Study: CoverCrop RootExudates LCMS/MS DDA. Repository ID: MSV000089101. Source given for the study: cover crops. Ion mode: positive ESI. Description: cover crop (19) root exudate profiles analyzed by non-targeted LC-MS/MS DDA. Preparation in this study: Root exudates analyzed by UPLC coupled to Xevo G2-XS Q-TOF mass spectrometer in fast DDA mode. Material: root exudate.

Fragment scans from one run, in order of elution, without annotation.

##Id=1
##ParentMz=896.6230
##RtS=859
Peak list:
123.083 = 5
157.127 = 4
203.065 = 3
255.231 = 3
262.116 = 4
284.344 = 8
475.001 = 8
565.078 = 3
636.717 = 5
793.529 = 4
815.663 = 4
825.508 = 5
879.800 = 4
896.619 = 100
$$$$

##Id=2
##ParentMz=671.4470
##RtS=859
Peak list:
99.081 = 32
153.061 = 45
268.000 = 37
287.861 = 55
351.228 = 38
402.050 = 35
473.693 = 43
547.093 = 74
573.479 = 100
579.341 = 40
626.544 = 34
635.564 = 45
644.489 = 54
671.444 = 57
$$$$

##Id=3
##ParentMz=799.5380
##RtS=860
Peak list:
157.087 = 58
203.907 = 42
234.168 = 100
275.160 = 47
308.245 = 53
309.248 = 47
376.300 = 42
531.889 = 71
564.125 = 58
588.944 = 53
611.299 = 44
715.558 = 60
720.573 = 44
771.472 = 40
$$$$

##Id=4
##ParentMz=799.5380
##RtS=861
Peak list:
105.117 = 12
193.191 = 5
268.951 = 7
462.336 = 13
476.401 = 10
580.502 = 8
617.040 = 5
622.866 = 5
630.000 = 6
641.502 = 5
717.366 = 18
758.530 = 5
763.977 = 11
799.535 = 100
$$$$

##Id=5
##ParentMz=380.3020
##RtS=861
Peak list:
85.038 = 41
145.046 = 100
169.112 = 39
255.210 = 43
291.119 = 43
293.123 = 39
299.258 = 41
324.992 = 61
335.235 = 43
336.402 = 59
340.364 = 52
341.028 = 39
363.302 = 39
380.305 = 79
$$$$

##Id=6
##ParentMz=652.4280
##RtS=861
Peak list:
107.095 = 50
194.130 = 100
214.220 = 58
223.164 = 37
255.154 = 30
256.223 = 56
266.995 = 28
279.102 = 27
369.322 = 38
518.779 = 37
574.887 = 28
607.358 = 27
608.404 = 31
629.443 = 44
$$$$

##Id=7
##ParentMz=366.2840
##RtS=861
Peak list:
147.118 = 85
165.090 = 94
191.110 = 91
195.110 = 53
221.082 = 53
227.125 = 59
228.184 = 85
241.110 = 59
267.103 = 76
285.903 = 53
300.016 = 100
325.193 = 59
325.987 = 59
326.966 = 76
$$$$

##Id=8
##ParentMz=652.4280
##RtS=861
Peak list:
95.085 = 54
132.992 = 54
147.073 = 66
214.114 = 49
231.210 = 49
446.294 = 51
505.509 = 54
520.785 = 80
533.363 = 51
539.083 = 66
561.441 = 100
580.430 = 61
608.368 = 70
652.436 = 61
$$$$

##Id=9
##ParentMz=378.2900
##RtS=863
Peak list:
88.078 = 64
121.096 = 73
151.044 = 100
163.076 = 55
166.060 = 88
191.108 = 58
205.212 = 97
206.098 = 67
237.064 = 61
258.077 = 55
285.204 = 73
319.219 = 91
335.271 = 76
348.266 = 61
$$$$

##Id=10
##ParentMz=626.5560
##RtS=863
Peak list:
89.060 = 5
137.096 = 5
200.944 = 8
261.208 = 5
298.103 = 10
370.305 = 5
371.973 = 7
540.969 = 6
577.508 = 7
608.560 = 100
609.094 = 5
609.551 = 15
609.572 = 12
610.587 = 7
$$$$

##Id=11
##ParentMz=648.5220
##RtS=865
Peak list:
181.094 = 68
253.272 = 45
260.172 = 48
333.311 = 57
335.119 = 61
400.348 = 100
423.302 = 86
440.272 = 61
519.353 = 50
520.082 = 48
565.274 = 55
609.422 = 50
631.477 = 59
635.745 = 55
$$$$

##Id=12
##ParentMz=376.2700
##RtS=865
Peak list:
97.098 = 35
121.061 = 39
149.045 = 71
153.040 = 100
205.109 = 57
215.090 = 47
239.241 = 51
248.168 = 51
251.117 = 100
293.205 = 37
299.755 = 47
302.205 = 39
304.141 = 43
358.196 = 51
$$$$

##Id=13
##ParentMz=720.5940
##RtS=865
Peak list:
148.072 = 83
197.104 = 69
251.203 = 69
417.992 = 72
464.302 = 97
506.332 = 76
606.409 = 76
621.494 = 72
657.456 = 76
657.599 = 83
680.891 = 86
702.498 = 66
702.575 = 97
707.752 = 100
$$$$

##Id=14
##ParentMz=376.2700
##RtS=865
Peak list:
111.121 = 21
134.014 = 17
135.112 = 20
139.058 = 28
163.057 = 19
163.069 = 100
165.128 = 18
175.057 = 18
189.224 = 21
191.102 = 25
198.919 = 18
313.173 = 20
320.057 = 18
360.282 = 18
$$$$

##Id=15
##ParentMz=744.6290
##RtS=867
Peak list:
139.111 = 22
337.156 = 35
386.201 = 65
391.262 = 25
410.767 = 29
430.089 = 22
457.217 = 32
579.095 = 28
629.719 = 37
670.430 = 100
716.456 = 24
721.223 = 30
740.208 = 26
744.629 = 64
$$$$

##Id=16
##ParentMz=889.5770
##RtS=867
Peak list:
186.123 = 40
319.152 = 23
342.039 = 28
355.072 = 26
421.332 = 23
689.469 = 32
721.204 = 83
721.266 = 29
759.637 = 23
821.615 = 28
828.609 = 44
864.555 = 31
865.466 = 100
$$$$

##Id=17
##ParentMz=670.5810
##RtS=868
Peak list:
105.074 = 10
151.152 = 12
276.260 = 12
280.263 = 17
371.254 = 26
379.728 = 10
414.333 = 8
583.108 = 11
587.953 = 10
634.574 = 29
652.587 = 100
652.622 = 14
653.589 = 48
653.612 = 18
$$$$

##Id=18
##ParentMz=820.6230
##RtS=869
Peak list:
125.129 = 3
223.119 = 3
237.077 = 3
506.342 = 4
555.304 = 3
583.898 = 3
698.448 = 3
714.486 = 4
737.528 = 4
764.628 = 4
773.515 = 8
796.868 = 4
808.009 = 4
820.628 = 100
$$$$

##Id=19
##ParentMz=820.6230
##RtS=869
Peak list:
377.340 = 4
424.205 = 4
429.289 = 4
438.216 = 4
498.035 = 5
517.237 = 4
565.367 = 5
582.382 = 4
603.531 = 4
720.170 = 11
732.225 = 7
761.588 = 6
777.524 = 8
820.631 = 100
$$$$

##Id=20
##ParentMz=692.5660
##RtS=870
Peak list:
161.021 = 2
189.131 = 4
221.045 = 2
235.155 = 2
297.119 = 2
425.381 = 3
549.371 = 2
549.388 = 4
558.961 = 3
572.371 = 3
632.467 = 2
638.357 = 2
679.443 = 2
692.574 = 100
$$$$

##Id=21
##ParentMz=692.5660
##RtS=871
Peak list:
165.102 = 89
314.160 = 75
343.324 = 69
357.143 = 53
404.163 = 56
422.269 = 64
475.356 = 67
575.124 = 100
592.136 = 56
637.106 = 67
650.038 = 69
656.506 = 56
664.925 = 58
674.575 = 89
$$$$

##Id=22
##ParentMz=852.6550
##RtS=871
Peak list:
126.135 = 3
261.056 = 2
298.251 = 3
355.131 = 2
374.106 = 2
409.759 = 3
417.997 = 2
433.277 = 3
646.616 = 5
688.811 = 3
700.983 = 3
727.751 = 3
791.280 = 2
852.655 = 100
$$$$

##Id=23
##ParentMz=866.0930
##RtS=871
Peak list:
383.266 = 6
461.979 = 4
549.416 = 4
580.961 = 24
588.381 = 7
698.973 = 9
786.536 = 4
827.751 = 5
838.545 = 6
848.508 = 4
857.761 = 7
866.082 = 100
$$$$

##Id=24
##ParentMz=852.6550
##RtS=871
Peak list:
247.058 = 2
286.019 = 2
298.238 = 3
384.130 = 2
421.208 = 1
535.852 = 3
569.436 = 4
575.438 = 2
659.825 = 2
693.568 = 2
779.370 = 2
811.552 = 2
812.953 = 1
852.661 = 100
$$$$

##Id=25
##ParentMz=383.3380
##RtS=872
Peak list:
67.055 = 88
81.065 = 67
95.081 = 61
107.085 = 54
121.100 = 54
133.103 = 63
135.114 = 71
136.122 = 68
147.117 = 100
159.123 = 64
175.147 = 48
175.154 = 77
201.172 = 48
258.081 = 80
$$$$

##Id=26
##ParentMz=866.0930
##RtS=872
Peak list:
103.130 = 4
239.122 = 5
275.171 = 8
364.221 = 7
431.097 = 5
528.390 = 5
530.415 = 5
586.381 = 4
698.877 = 5
740.823 = 5
809.378 = 4
839.550 = 5
849.607 = 4
866.084 = 100
$$$$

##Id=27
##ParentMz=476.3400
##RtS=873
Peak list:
139.913 = 59
171.102 = 52
173.138 = 100
197.115 = 59
205.118 = 45
284.194 = 41
391.140 = 45
403.138 = 41
416.337 = 59
465.344 = 48
$$$$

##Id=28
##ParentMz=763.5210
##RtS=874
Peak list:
181.093 = 4
215.143 = 4
227.213 = 4
267.227 = 9
345.344 = 5
437.281 = 4
524.339 = 4
584.384 = 5
643.409 = 5
664.483 = 7
682.116 = 4
719.496 = 4
723.495 = 100
724.497 = 11
$$$$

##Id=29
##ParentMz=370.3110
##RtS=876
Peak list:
149.133 = 64
151.147 = 43
161.051 = 55
201.119 = 59
251.130 = 98
251.163 = 52
261.268 = 98
316.161 = 70
328.255 = 57
328.973 = 52
329.959 = 41
353.193 = 45
370.312 = 100
$$$$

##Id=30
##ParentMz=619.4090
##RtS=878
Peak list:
100.116 = 47
379.123 = 50
391.907 = 47
489.156 = 89
552.296 = 50
578.442 = 100
584.479 = 47
593.357 = 47
$$$$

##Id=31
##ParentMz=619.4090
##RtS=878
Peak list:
100.111 = 90
125.062 = 83
227.204 = 67
261.113 = 52
392.860 = 100
437.529 = 62
491.198 = 45
602.344 = 48
$$$$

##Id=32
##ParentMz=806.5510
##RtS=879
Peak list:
101.119 = 5
317.158 = 4
396.192 = 5
420.138 = 5
550.450 = 7
577.375 = 6
649.423 = 11
661.232 = 4
721.510 = 5
721.855 = 5
756.513 = 11
774.100 = 4
806.544 = 100
$$$$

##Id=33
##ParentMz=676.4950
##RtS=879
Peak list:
83.088 = 48
121.104 = 48
123.936 = 39
225.878 = 39
293.216 = 48
307.156 = 50
395.793 = 43
421.271 = 61
535.869 = 54
559.468 = 50
610.288 = 46
631.309 = 46
633.293 = 100
659.523 = 46
$$$$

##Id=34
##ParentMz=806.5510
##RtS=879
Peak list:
213.158 = 6
277.213 = 7
319.919 = 4
331.248 = 4
407.304 = 6
411.871 = 4
524.360 = 5
583.396 = 5
607.713 = 9
652.403 = 6
712.642 = 7
766.630 = 5
766.973 = 5
806.553 = 100
$$$$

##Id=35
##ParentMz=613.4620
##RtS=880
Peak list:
219.205 = 69
250.895 = 58
301.146 = 67
373.250 = 56
375.335 = 67
378.102 = 58
389.249 = 56
458.254 = 64
463.357 = 69
502.968 = 61
581.552 = 75
582.550 = 67
590.384 = 94
596.525 = 100
$$$$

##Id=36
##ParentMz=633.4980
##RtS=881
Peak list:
217.112 = 7
221.189 = 7
255.238 = 6
257.081 = 13
363.243 = 8
393.256 = 10
434.457 = 10
481.388 = 9
517.427 = 7
557.457 = 7
575.515 = 6
607.346 = 6
633.503 = 100
$$$$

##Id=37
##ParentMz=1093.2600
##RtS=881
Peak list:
186.125 = 92
600.059 = 100
726.767 = 54
803.494 = 54
878.291 = 54
1087.276 = 62
$$$$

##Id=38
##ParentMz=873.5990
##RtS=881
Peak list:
179.059 = 83
275.131 = 72
283.836 = 66
295.168 = 69
323.259 = 62
341.345 = 66
373.220 = 100
382.188 = 62
447.347 = 90
484.929 = 66
537.382 = 69
562.123 = 66
670.883 = 69
871.715 = 76
$$$$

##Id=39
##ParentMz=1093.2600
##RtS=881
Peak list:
209.191 = 23
225.185 = 22
449.313 = 24
654.359 = 27
693.329 = 21
704.937 = 16
820.131 = 35
827.959 = 24
879.887 = 17
1031.809 = 24
1064.725 = 17
1070.698 = 22
1079.556 = 16
1093.268 = 100
$$$$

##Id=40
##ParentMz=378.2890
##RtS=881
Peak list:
81.073 = 33
96.090 = 44
123.117 = 37
129.032 = 37
219.104 = 100
279.094 = 48
305.145 = 39
362.137 = 50
$$$$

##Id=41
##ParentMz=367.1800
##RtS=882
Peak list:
135.047 = 85
135.115 = 78
138.033 = 67
175.094 = 74
181.106 = 74
194.132 = 93
208.102 = 96
220.017 = 74
223.102 = 74
249.119 = 100
279.106 = 74
321.175 = 96
325.993 = 70
326.981 = 82
$$$$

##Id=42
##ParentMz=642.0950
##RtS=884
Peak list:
89.060 = 40
217.080 = 46
232.021 = 81
243.137 = 58
315.114 = 40
348.270 = 54
358.957 = 40
405.321 = 100
431.782 = 44
448.211 = 40
525.347 = 40
602.557 = 46
615.342 = 52
624.591 = 79
$$$$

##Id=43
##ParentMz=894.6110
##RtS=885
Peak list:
115.123 = 7
260.190 = 6
280.247 = 13
313.287 = 7
436.079 = 8
563.890 = 10
568.369 = 7
653.439 = 5
679.454 = 7
752.512 = 7
809.396 = 11
837.025 = 8
877.606 = 7
894.606 = 100
$$$$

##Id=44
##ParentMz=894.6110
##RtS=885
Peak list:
550.352 = 92
714.979 = 69
726.154 = 81
809.561 = 73
824.194 = 69
867.517 = 100
877.534 = 96
$$$$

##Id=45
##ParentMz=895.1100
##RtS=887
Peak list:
59.046 = 12
187.156 = 5
241.213 = 11
525.679 = 8
563.269 = 6
565.088 = 6
589.809 = 8
690.540 = 10
700.581 = 9
737.478 = 9
750.020 = 15
761.556 = 7
866.931 = 7
895.102 = 100
$$$$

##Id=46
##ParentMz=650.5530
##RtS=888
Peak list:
87.041 = 43
121.105 = 66
142.075 = 100
186.122 = 36
221.078 = 36
221.089 = 45
225.166 = 36
252.201 = 43
345.090 = 38
421.351 = 39
451.340 = 39
520.358 = 64
532.833 = 43
591.721 = 59
$$$$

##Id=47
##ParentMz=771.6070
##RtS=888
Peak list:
100.104 = 7
130.163 = 5
195.100 = 7
218.143 = 5
223.168 = 11
277.934 = 16
353.993 = 6
418.409 = 5
420.031 = 5
459.349 = 7
629.102 = 6
679.379 = 6
771.607 = 100
$$$$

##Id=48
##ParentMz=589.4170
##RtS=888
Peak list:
124.085 = 63
250.908 = 60
273.118 = 51
291.161 = 83
317.213 = 100
392.959 = 57
404.260 = 89
413.217 = 54
483.839 = 71
491.417 = 57
543.476 = 71
544.508 = 51
549.438 = 89
550.544 = 51
$$$$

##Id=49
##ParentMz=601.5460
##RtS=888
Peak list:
216.076 = 79
301.252 = 62
309.204 = 100
333.168 = 62
467.302 = 69
470.899 = 93
554.346 = 79
559.451 = 62
$$$$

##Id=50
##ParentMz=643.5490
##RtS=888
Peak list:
101.098 = 30
161.120 = 38
249.900 = 41
311.112 = 44
385.091 = 30
392.327 = 30
424.059 = 32
429.281 = 29
459.278 = 43
461.555 = 32
490.825 = 60
561.942 = 38
601.256 = 33
643.552 = 100
$$$$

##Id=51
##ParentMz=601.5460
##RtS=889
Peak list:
255.164 = 44
280.204 = 43
334.196 = 38
369.224 = 39
373.198 = 34
413.337 = 52
417.327 = 41
438.297 = 43
459.473 = 38
496.824 = 44
519.691 = 49
560.516 = 100
574.255 = 54
583.472 = 38
$$$$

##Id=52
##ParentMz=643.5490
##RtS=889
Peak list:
89.057 = 93
222.228 = 78
232.120 = 100
291.874 = 95
293.151 = 63
311.290 = 68
348.054 = 81
348.307 = 63
459.293 = 59
602.569 = 54
603.465 = 61
615.326 = 71
643.557 = 44
$$$$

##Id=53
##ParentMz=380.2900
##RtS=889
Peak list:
109.107 = 100
133.082 = 43
142.940 = 43
184.211 = 76
206.092 = 59
235.131 = 46
262.135 = 39
281.095 = 41
341.020 = 41
$$$$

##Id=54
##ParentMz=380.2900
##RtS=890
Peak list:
62.984 = 69
96.091 = 50
201.127 = 50
206.085 = 75
207.056 = 50
222.083 = 67
253.077 = 69
253.200 = 100
279.135 = 89
293.132 = 50
308.195 = 56
341.021 = 61
347.215 = 86
$$$$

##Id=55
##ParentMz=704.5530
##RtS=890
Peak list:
117.102 = 100
196.148 = 41
219.026 = 44
244.170 = 36
313.314 = 55
393.315 = 41
396.242 = 35
419.278 = 67
464.092 = 27
550.405 = 39
551.330 = 28
563.459 = 31
607.403 = 44
664.972 = 32
$$$$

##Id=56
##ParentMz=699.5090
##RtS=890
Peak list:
249.172 = 22
306.216 = 98
312.293 = 18
363.735 = 37
413.133 = 17
484.897 = 23
504.340 = 18
530.244 = 33
544.312 = 23
598.937 = 20
664.643 = 100
671.107 = 18
672.446 = 27
682.629 = 18
$$$$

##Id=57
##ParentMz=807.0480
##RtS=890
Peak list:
122.027 = 9
186.122 = 8
199.130 = 19
255.231 = 7
536.395 = 7
555.342 = 8
563.372 = 9
595.897 = 8
614.479 = 8
618.053 = 10
706.599 = 8
744.630 = 9
780.531 = 8
807.044 = 100
$$$$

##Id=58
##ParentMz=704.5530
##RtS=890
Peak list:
115.080 = 34
223.144 = 30
228.810 = 33
255.159 = 30
281.250 = 64
295.197 = 66
315.318 = 73
323.197 = 34
449.279 = 37
484.018 = 37
613.495 = 30
622.735 = 34
659.416 = 100
677.400 = 34
$$$$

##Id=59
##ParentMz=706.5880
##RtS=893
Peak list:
291.204 = 4
361.279 = 5
453.076 = 4
454.225 = 4
479.355 = 6
487.424 = 4
565.045 = 5
578.663 = 4
615.412 = 3
661.522 = 4
664.450 = 4
666.986 = 7
670.645 = 4
706.595 = 100
$$$$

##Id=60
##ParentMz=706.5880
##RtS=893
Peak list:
233.185 = 7
326.180 = 6
429.225 = 6
546.458 = 6
607.383 = 14
614.482 = 6
616.430 = 10
621.489 = 12
647.374 = 7
653.553 = 10
690.698 = 9
693.253 = 6
699.588 = 9
706.587 = 100
$$$$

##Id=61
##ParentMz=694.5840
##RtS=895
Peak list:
200.945 = 24
207.165 = 97
327.215 = 75
385.299 = 26
388.933 = 28
419.315 = 26
427.380 = 24
435.181 = 20
561.395 = 54
622.145 = 34
650.512 = 100
655.461 = 23
667.443 = 22
677.498 = 34
$$$$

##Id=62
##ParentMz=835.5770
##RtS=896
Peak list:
113.141 = 10
273.186 = 4
317.251 = 7
326.230 = 4
360.024 = 4
423.354 = 5
556.936 = 4
559.381 = 4
560.940 = 6
575.443 = 5
791.449 = 8
792.560 = 4
794.985 = 5
835.573 = 100
$$$$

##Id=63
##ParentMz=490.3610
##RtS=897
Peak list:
208.099 = 63
226.156 = 63
277.174 = 69
301.165 = 63
323.973 = 56
367.247 = 56
419.227 = 56
442.270 = 78
445.236 = 59
445.257 = 100
450.293 = 63
451.112 = 78
$$$$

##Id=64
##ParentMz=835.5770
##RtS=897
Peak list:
259.244 = 9
357.069 = 8
449.330 = 7
486.378 = 5
505.370 = 12
530.974 = 6
631.822 = 5
709.525 = 7
787.031 = 9
799.760 = 11
809.191 = 7
818.838 = 6
835.589 = 100
$$$$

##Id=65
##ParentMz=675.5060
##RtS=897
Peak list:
69.073 = 58
140.030 = 93
151.077 = 51
203.020 = 51
209.116 = 42
225.012 = 44
308.161 = 47
399.395 = 84
461.324 = 42
489.397 = 42
516.475 = 100
537.482 = 100
595.504 = 44
631.449 = 44
$$$$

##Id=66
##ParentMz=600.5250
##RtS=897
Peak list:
117.093 = 51
133.087 = 100
177.113 = 44
189.023 = 34
228.139 = 34
237.092 = 46
263.211 = 46
348.816 = 37
398.344 = 56
425.273 = 39
554.358 = 34
559.523 = 37
560.550 = 44
583.449 = 51
$$$$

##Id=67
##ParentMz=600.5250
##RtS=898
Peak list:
89.062 = 69
133.083 = 92
203.029 = 42
207.212 = 100
304.968 = 37
415.256 = 37
472.036 = 48
480.337 = 60
555.561 = 50
555.795 = 46
556.464 = 37
559.523 = 69
584.290 = 44
$$$$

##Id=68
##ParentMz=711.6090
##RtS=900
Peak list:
156.108 = 18
375.315 = 54
390.251 = 19
551.418 = 25
601.463 = 42
602.947 = 20
611.413 = 23
665.454 = 23
666.520 = 17
674.568 = 32
686.126 = 23
695.530 = 27
697.927 = 23
711.612 = 100
$$$$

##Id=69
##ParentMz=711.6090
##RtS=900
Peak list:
173.148 = 44
177.129 = 38
238.822 = 38
291.179 = 40
342.715 = 75
379.233 = 44
383.032 = 53
384.051 = 51
468.121 = 45
490.396 = 40
521.384 = 45
645.100 = 87
689.130 = 100
705.407 = 44
$$$$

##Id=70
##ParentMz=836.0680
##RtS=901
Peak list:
70.077 = 74
101.093 = 43
237.086 = 51
420.037 = 64
485.707 = 43
496.129 = 43
519.015 = 40
609.514 = 43
632.974 = 53
655.779 = 43
666.734 = 100
757.985 = 51
774.528 = 45
833.885 = 43
$$$$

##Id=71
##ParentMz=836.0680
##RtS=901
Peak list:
107.974 = 33
166.085 = 36
167.959 = 53
175.124 = 67
283.307 = 33
341.344 = 33
496.213 = 33
507.178 = 40
517.431 = 76
598.869 = 100
616.539 = 44
685.012 = 35
751.552 = 38
819.635 = 36
$$$$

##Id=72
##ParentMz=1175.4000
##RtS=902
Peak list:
430.090 = 41
577.129 = 52
627.248 = 55
689.585 = 52
758.020 = 48
808.224 = 100
880.974 = 45
932.633 = 48
949.288 = 41
1059.605 = 43
1112.258 = 48
$$$$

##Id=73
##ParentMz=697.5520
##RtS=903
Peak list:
170.102 = 72
367.201 = 50
384.392 = 43
386.118 = 39
407.095 = 48
430.252 = 39
460.806 = 48
501.161 = 41
551.511 = 61
585.285 = 65
586.295 = 63
653.951 = 43
674.812 = 57
675.130 = 100
$$$$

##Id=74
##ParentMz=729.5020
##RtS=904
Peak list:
157.107 = 95
175.146 = 52
273.186 = 90
350.216 = 56
356.867 = 47
387.097 = 47
407.111 = 100
426.918 = 44
467.814 = 61
504.656 = 50
568.234 = 69
652.092 = 56
720.496 = 44
727.567 = 50
$$$$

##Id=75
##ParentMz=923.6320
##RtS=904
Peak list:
167.052 = 11
191.164 = 11
351.185 = 13
429.081 = 10
429.279 = 10
445.131 = 11
446.106 = 13
549.507 = 10
634.816 = 10
786.134 = 10
828.496 = 16
842.974 = 13
890.273 = 12
923.626 = 100
$$$$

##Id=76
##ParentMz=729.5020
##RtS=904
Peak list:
173.122 = 53
185.122 = 41
283.273 = 71
370.252 = 41
390.275 = 54
506.313 = 41
519.300 = 49
611.922 = 56
619.415 = 100
621.433 = 51
622.439 = 51
657.654 = 59
671.616 = 42
729.511 = 61
$$$$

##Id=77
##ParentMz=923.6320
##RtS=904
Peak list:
273.187 = 5
297.084 = 6
335.892 = 11
371.092 = 12
429.084 = 6
441.098 = 6
593.183 = 6
628.754 = 8
762.289 = 12
838.970 = 8
840.087 = 9
845.554 = 9
878.568 = 8
923.625 = 100
$$$$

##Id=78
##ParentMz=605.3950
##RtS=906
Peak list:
147.114 = 31
288.152 = 20
310.253 = 36
322.197 = 33
323.165 = 100
328.201 = 27
437.034 = 24
457.688 = 27
459.297 = 27
483.324 = 41
547.464 = 21
564.398 = 31
565.475 = 30
577.400 = 44
$$$$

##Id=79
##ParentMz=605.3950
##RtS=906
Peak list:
125.065 = 100
161.020 = 73
185.041 = 69
191.947 = 69
226.077 = 69
277.095 = 69
323.205 = 69
347.218 = 77
510.436 = 96
518.392 = 85
562.378 = 69
570.548 = 77
588.176 = 77
$$$$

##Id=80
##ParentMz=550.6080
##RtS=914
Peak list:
165.088 = 31
171.142 = 35
243.064 = 29
259.172 = 63
281.306 = 34
285.291 = 100
294.177 = 32
296.289 = 37
296.300 = 32
299.310 = 55
309.333 = 45
345.983 = 58
381.004 = 34
424.151 = 29
$$$$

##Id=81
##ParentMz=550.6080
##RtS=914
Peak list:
236.074 = 80
253.000 = 76
271.095 = 80
300.302 = 92
324.346 = 72
327.337 = 84
329.007 = 88
350.195 = 84
422.976 = 96
431.049 = 88
436.228 = 100
485.314 = 92
$$$$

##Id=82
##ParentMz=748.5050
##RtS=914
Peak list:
189.049 = 31
193.086 = 44
195.064 = 100
257.174 = 39
351.061 = 29
607.416 = 34
623.886 = 29
632.294 = 36
638.326 = 39
666.946 = 33
699.502 = 49
712.600 = 31
$$$$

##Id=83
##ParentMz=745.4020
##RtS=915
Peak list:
89.061 = 44
115.086 = 36
117.093 = 47
191.102 = 51
207.174 = 44
231.189 = 47
375.243 = 64
449.176 = 40
489.323 = 40
560.082 = 38
576.067 = 42
603.131 = 38
682.585 = 85
717.521 = 100
$$$$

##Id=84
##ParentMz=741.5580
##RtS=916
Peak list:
183.062 = 51
279.226 = 10
282.066 = 9
310.864 = 8
328.985 = 11
421.287 = 12
475.023 = 9
581.490 = 11
582.518 = 9
639.410 = 15
678.445 = 10
696.637 = 8
719.452 = 8
741.558 = 100
$$$$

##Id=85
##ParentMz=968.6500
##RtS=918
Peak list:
175.130 = 13
291.231 = 25
421.243 = 18
439.123 = 14
561.392 = 27
589.363 = 19
648.089 = 16
657.506 = 17
729.924 = 16
833.561 = 13
928.957 = 16
931.657 = 17
968.641 = 100
$$$$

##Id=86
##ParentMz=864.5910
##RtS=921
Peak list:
118.095 = 5
239.054 = 10
273.111 = 5
440.165 = 7
592.761 = 5
649.313 = 7
674.495 = 7
720.600 = 5
733.018 = 6
822.876 = 6
829.661 = 7
838.524 = 7
864.602 = 100
$$$$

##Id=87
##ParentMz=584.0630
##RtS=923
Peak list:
133.094 = 7
279.017 = 6
313.923 = 13
483.239 = 8
538.317 = 7
584.057 = 100
$$$$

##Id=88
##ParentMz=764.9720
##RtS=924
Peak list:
69.071 = 54
98.102 = 49
233.196 = 70
283.279 = 65
297.281 = 57
328.000 = 86
347.093 = 49
364.019 = 51
370.827 = 100
385.124 = 95
470.832 = 73
577.502 = 62
598.343 = 51
684.703 = 49
$$$$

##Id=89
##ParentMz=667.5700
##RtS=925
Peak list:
145.097 = 40
175.132 = 53
192.942 = 78
242.933 = 91
243.935 = 44
409.255 = 100
415.113 = 47
585.989 = 58
626.536 = 40
627.357 = 47
648.778 = 40
$$$$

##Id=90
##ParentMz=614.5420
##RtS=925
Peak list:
131.066 = 38
133.086 = 99
320.311 = 52
359.126 = 34
359.215 = 99
373.192 = 46
415.235 = 50
415.260 = 42
415.274 = 100
540.131 = 36
550.477 = 34
573.509 = 40
$$$$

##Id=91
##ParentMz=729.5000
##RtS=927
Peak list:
175.134 = 82
257.039 = 65
262.195 = 79
302.706 = 65
330.125 = 59
345.289 = 100
408.756 = 91
445.767 = 62
473.368 = 59
563.375 = 62
603.234 = 62
652.418 = 91
686.552 = 82
689.445 = 71
$$$$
